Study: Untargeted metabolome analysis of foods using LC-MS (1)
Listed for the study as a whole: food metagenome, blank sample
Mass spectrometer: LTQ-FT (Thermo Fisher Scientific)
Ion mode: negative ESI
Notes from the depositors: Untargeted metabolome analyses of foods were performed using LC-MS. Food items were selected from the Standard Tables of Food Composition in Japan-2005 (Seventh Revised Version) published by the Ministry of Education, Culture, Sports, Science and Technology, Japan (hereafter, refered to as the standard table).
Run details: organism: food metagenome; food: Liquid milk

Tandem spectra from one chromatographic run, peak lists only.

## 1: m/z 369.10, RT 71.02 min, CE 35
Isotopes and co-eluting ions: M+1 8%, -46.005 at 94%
strong (>30%): 323.1853
medium (5-30%): 351.3119
weak (<5%): 353.1598

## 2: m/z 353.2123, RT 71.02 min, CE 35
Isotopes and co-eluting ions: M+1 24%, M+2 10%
strong (>30%): 335.2179
medium (5-30%): 259.3151 317.1954 337.1736
weak (<5%): 318.0389

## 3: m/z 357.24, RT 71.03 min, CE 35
strong (>30%): 339.2476
medium (5-30%): 242.9702 323.3873 341.3707
weak (<5%): 311.1422

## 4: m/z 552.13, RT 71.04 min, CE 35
strong (>30%): 203.8651 221.8339 456.2635 514.0111 516.0285
medium (5-30%): 223.0177 238.1033 327.1538 350.0694 365.6569 397.8266 432.3105 478.2536 491.1025 506.3496 507.8614 510.6110 533.9007 534.8156 537.2017 547.1312
weak (<5%): 179.8645 429.1152 434.3621 528.4752

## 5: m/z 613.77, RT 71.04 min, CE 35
strong (>30%): 595.8442
medium (5-30%): 313.1569 327.7549 364.3514 411.3523 428.1464 459.3065 477.6718 499.7154 537.2243 540.2801 545.0615 551.1783 567.2187 575.1323 578.0729
weak (<5%): 263.0490

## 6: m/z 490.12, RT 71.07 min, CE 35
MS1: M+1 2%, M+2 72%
strong (>30%): 454.2060

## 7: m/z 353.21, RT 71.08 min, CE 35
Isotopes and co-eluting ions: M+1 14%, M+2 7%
strong (>30%): 335.3394
medium (5-30%): 259.1650 307.2588 309.1740 337.3352
weak (<5%): 315.9058

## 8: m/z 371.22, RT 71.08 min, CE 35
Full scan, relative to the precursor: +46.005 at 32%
strong (>30%): 353.2471
medium (5-30%): 325.1392 327.3140
weak (<5%): 336.1420

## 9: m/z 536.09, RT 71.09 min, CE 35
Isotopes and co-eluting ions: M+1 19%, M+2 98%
strong (>30%): 498.2482 500.0907
medium (5-30%): 201.8834 236.0424 250.9341 279.8725 421.9655 440.0292 445.8736 462.3271 464.1583 488.3890 490.0490 491.9694 494.9127 516.3273 518.1140 533.1376
weak (<5%): 215.8985 266.1731 371.1940 386.1100

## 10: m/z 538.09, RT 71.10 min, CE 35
strong (>30%): 502.1323
medium (5-30%): 179.9564 237.8922 245.0090 257.9210 281.9445 400.0961 434.3065 442.2273 448.0853 451.5482 462.0704 466.2420 474.8071 483.9591 491.4376 492.4992 499.2977 500.2932 519.0306 520.1746
weak (<5%): 203.9963 248.0839 352.1794 392.3533 470.0546 493.2282

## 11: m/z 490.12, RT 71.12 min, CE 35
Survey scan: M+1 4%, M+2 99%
strong (>30%): 454.2237

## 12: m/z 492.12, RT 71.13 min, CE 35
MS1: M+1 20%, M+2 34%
strong (>30%): 454.2326 456.2573
medium (5-30%): 445.3816 455.3654
weak (<5%): 473.4423

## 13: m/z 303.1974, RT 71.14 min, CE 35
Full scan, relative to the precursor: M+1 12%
strong (>30%): 285.2455

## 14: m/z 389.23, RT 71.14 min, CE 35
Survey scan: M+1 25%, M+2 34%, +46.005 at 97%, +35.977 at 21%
strong (>30%): 275.1647 344.9900 353.2533 370.9051
medium (5-30%): 141.0612 145.0943 167.1752 172.1343 177.1802 211.1918 217.1858 229.0019 243.1917 247.2066 248.0885 249.2646 257.1436 261.2061 273.1833 289.3035 297.9887 303.1891 309.2483 315.2893 320.8812 329.3993 343.3452 354.0981 372.7216 373.3972 385.0291
weak (<5%): 157.0972 215.2213 286.8716 299.0550 346.2421

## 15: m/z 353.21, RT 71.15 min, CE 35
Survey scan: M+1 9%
strong (>30%): 335.3307
medium (5-30%): 259.2449 309.2166 316.0014 317.1762 337.3385
weak (<5%): 314.9093

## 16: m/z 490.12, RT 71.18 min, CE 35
strong (>30%): 454.1788
medium (5-30%): 452.2559

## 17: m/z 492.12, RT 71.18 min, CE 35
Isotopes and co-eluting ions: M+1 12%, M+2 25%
strong (>30%): 454.2068 456.2589
medium (5-30%): 455.3687
weak (<5%): 446.2697

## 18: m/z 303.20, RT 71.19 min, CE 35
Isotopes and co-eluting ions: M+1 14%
strong (>30%): 285.2161

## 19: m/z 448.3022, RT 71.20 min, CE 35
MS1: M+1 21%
strong (>30%): 404.3194 412.1060 429.9779
medium (5-30%): 166.8035 221.8076 264.0026 378.0880 379.9426 389.2783 401.1870 402.3862 405.4628 410.2504 419.4929 431.1779 433.1881
weak (<5%): 148.9346 248.2213 366.2439 398.6783

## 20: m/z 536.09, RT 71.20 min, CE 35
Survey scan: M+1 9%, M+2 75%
strong (>30%): 498.3082 500.1080
medium (5-30%): 192.8584 220.8430 285.9740 400.3091 464.3981 482.3626 518.3089
weak (<5%): 167.0071 245.9638 322.3413 370.0578 446.1172 490.2067 519.6284

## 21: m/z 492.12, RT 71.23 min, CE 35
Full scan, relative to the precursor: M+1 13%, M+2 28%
strong (>30%): 454.2948 456.3065
medium (5-30%): 445.2897 455.2395

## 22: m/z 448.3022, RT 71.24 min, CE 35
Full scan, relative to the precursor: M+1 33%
strong (>30%): 402.0761 412.1826 430.5192
medium (5-30%): 182.9809 278.9904 304.8339 348.9177 355.1792 376.9499 386.4737 402.8734 405.3085 410.1173 411.1410 413.2001 417.8693 421.2917 429.5132 431.2489
weak (<5%): 311.9966

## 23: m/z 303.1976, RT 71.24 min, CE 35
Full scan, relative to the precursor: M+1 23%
strong (>30%): 285.2147

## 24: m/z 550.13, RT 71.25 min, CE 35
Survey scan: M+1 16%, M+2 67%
strong (>30%): 219.8662 454.2458 514.1745
medium (5-30%): 201.8781 308.2184 328.3651 465.2252 478.1292 493.0457 504.4515 518.9401 532.0383 535.2220
weak (<5%): 279.8947 308.8688 489.9871

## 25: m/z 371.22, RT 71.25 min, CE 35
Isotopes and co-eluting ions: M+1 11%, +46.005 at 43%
strong (>30%): 353.2919
medium (5-30%): 325.2120 327.2144 335.0516 355.1463

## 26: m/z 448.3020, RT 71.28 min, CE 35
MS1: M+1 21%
strong (>30%): 404.3886 412.0323
medium (5-30%): 402.4467 405.3883 413.2616 430.2697

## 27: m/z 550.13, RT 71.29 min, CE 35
strong (>30%): 219.9391 454.1931 514.1285
medium (5-30%): 201.8172 219.0501 251.0939 370.0105 457.3072 460.1750 475.0363 478.4489 496.1263 532.0100
weak (<5%): 469.2206 482.9882 502.9434 505.7737 506.5351

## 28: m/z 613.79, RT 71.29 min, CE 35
strong (>30%): 248.7316 522.2329 558.5825 566.8911 575.2723 595.5886
medium (5-30%): 178.9616 196.9787 198.1316 200.8552 252.2241 299.2632 306.1228 325.2421 326.8500 353.4370 357.0659 387.0757 401.3942 416.2478 434.0861 482.9097 493.2475 525.4579 537.5410 540.4224 541.1057 553.9496 567.7337 576.9955 578.1693 596.4637

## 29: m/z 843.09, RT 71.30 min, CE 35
strong (>30%): 758.1898 780.7794 796.6603 799.2200 807.1187 819.3845 824.9153
medium (5-30%): 282.1575 462.1172 510.4871 575.3635 648.2499 761.2299 770.1235 826.5915

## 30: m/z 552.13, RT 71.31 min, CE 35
strong (>30%): 221.9174 456.1916 514.3015 516.2032
medium (5-30%): 166.8023 203.9516 220.1253 248.1805 352.0899 403.9488 433.6806 460.3403 464.2676 466.2212 470.3474 505.9974 515.5816 529.2363 533.8998
weak (<5%): 301.1440 394.0790 399.2073 465.0652 472.2177 494.5129
